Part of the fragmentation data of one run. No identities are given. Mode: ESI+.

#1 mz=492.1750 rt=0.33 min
strong (>30%): 133.032 150.058 152.056
medium (5-30%): 104.053 151.061
weak (<5%): 148.061 153.058

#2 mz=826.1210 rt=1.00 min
strong (>30%): 622.028
medium (5-30%): 188.070 203.052 205.098 623.032
weak (<5%): 189.075

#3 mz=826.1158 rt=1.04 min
strong (>30%): 188.071 622.029
medium (5-30%): 203.052 205.097 623.036 644.019
weak (<5%): 189.075 624.029

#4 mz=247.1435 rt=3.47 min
strong (>30%): 112.110 146.036 155.117
medium (5-30%): 84.082 89.039 91.053 105.031 110.099 113.072 117.033 118.041 119.050 120.058 132.038 133.028 133.044 145.028 147.042 156.121 161.023 163.038 210.105 219.082 222.066 223.075 237.093
weak (<5%): 85.087 98.098 135.043 165.069 238.095

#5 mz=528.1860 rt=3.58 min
strong (>30%): 255.066
medium (5-30%): 256.069 528.188
weak (<5%): 274.129

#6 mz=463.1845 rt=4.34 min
strong (>30%): 463.183
medium (5-30%): 104.107 184.075 199.034 299.089 403.155 448.156
weak (<5%): 177.054

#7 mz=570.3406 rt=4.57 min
strong (>30%): 184.074
medium (5-30%): 104.107 185.075 258.109 412.207 452.240 515.169 534.322 535.325 552.335 553.328 570.343
weak (<5%): 86.099 124.998 463.190

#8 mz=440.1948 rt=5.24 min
strong (>30%): 145.028 177.055
medium (5-30%): 117.034 146.032 149.058 178.056 308.070 325.109 351.082 352.089 422.160

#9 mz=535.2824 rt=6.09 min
strong (>30%): 184.073
medium (5-30%): 104.108 129.055 141.018 145.048 149.130 177.163 423.360
weak (<5%): 85.030 95.086 101.024 125.001 133.101 135.114 147.067 161.131 163.149 175.149 185.077 187.149 189.162 192.116 203.182 205.198 218.201 405.356 424.371 518.329

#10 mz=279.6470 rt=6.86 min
strong (>30%): 104.107 125.000 131.002 184.072
medium (5-30%): 79.057 86.094 112.991 118.921 130.024 133.067 136.932 139.033 149.014 154.942 162.945 166.062 172.953 180.955 190.964 198.968 210.967 216.979 217.987 228.978 240.099

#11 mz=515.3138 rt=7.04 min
strong (>30%): 104.107 459.248
medium (5-30%): 146.982 184.073 313.275 460.253
weak (<5%): 86.097

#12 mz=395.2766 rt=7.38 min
strong (>30%): 395.277
medium (5-30%): 155.011
weak (<5%): 98.982

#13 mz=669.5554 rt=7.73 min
strong (>30%): 184.074 346.272 622.031
medium (5-30%): 347.277
weak (<5%): 86.099 125.002 346.203 623.030

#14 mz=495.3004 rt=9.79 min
strong (>30%): 495.301
weak (<5%): 184.073

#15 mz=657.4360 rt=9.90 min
strong (>30%): 657.435
weak (<5%): 655.461

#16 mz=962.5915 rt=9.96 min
strong (>30%): 962.590
medium (5-30%): 263.235 337.267 575.509 681.347 683.364
weak (<5%): 389.275

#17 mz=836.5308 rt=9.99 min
strong (>30%): 575.503 576.507 695.501
medium (5-30%): 184.074 239.234 577.514 578.520 696.506 697.512
weak (<5%): 131.087 263.235 313.274

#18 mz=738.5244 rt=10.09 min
strong (>30%): 597.488 598.491
medium (5-30%): 599.494
weak (<5%): 95.086 184.074 261.221 263.235 304.264 306.276 335.257 337.274 601.520

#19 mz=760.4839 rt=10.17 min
strong (>30%): 184.073
medium (5-30%): 164.008 185.077 597.492 619.470 620.477 717.439 758.573 760.487
weak (<5%): 120.967 601.524 621.489 659.594 718.447

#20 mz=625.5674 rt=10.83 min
strong (>30%): 622.029 623.032
medium (5-30%): 477.989 540.006 558.017 624.033
weak (<5%): 393.971 475.992 541.009

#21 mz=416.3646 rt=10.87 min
strong (>30%): 151.075
medium (5-30%): 150.068 152.080 177.090 191.107 416.365
weak (<5%): 123.080

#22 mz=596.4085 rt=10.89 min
strong (>30%): 204.101 512.319 596.409
medium (5-30%): 203.181 205.106 323.153 324.150 334.146 348.162 376.191 378.205 390.205 445.254 446.263 513.318
weak (<5%): 187.099

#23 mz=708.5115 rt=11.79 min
strong (>30%): 495.267 551.328 607.392 608.396 663.455 664.459
medium (5-30%): 439.202 496.270 552.332 553.333 609.392 665.462
weak (<5%): 440.206 497.269 607.312 708.513

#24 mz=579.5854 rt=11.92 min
strong (>30%): 341.354
medium (5-30%): 86.098 313.313 324.328 325.327 342.357 369.386 579.585
weak (<5%): 256.264

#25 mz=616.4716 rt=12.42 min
strong (>30%): 616.474
medium (5-30%): 204.103 216.140 337.165 415.980 455.993 477.989 540.011 558.021

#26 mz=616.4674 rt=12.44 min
strong (>30%): 616.473
medium (5-30%): 149.098 337.166 362.174 446.266 455.987 460.289 540.006 558.021

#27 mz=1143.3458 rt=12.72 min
strong (>30%): 307.263 1143.348
medium (5-30%): 133.088 263.235 264.245 308.268 570.365 833.471 834.475 877.484 1139.720 1140.733
weak (<5%): 181.157 188.100 701.390 861.618

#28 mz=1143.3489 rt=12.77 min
strong (>30%): 307.262 1143.352
medium (5-30%): 188.104 263.235 264.240 308.266 570.363 570.866 833.468 834.481 1139.743
weak (<5%): 177.112 245.228 281.243 877.488

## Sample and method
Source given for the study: food metagenome
MS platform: maXis
Study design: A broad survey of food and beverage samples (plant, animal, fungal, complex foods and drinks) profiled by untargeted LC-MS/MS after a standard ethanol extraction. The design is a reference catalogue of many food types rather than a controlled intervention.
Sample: method: C18 reverse phase UHPLC, ESI positive, Bruker maXis impact HD; extract: ethanol-water (19:1); food category: food_source_complex; setting: solid material, frozen; material: Grain_mixtures_zoo_foods_corn_base
Data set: GFOP - Food - Beverage - Data set 1
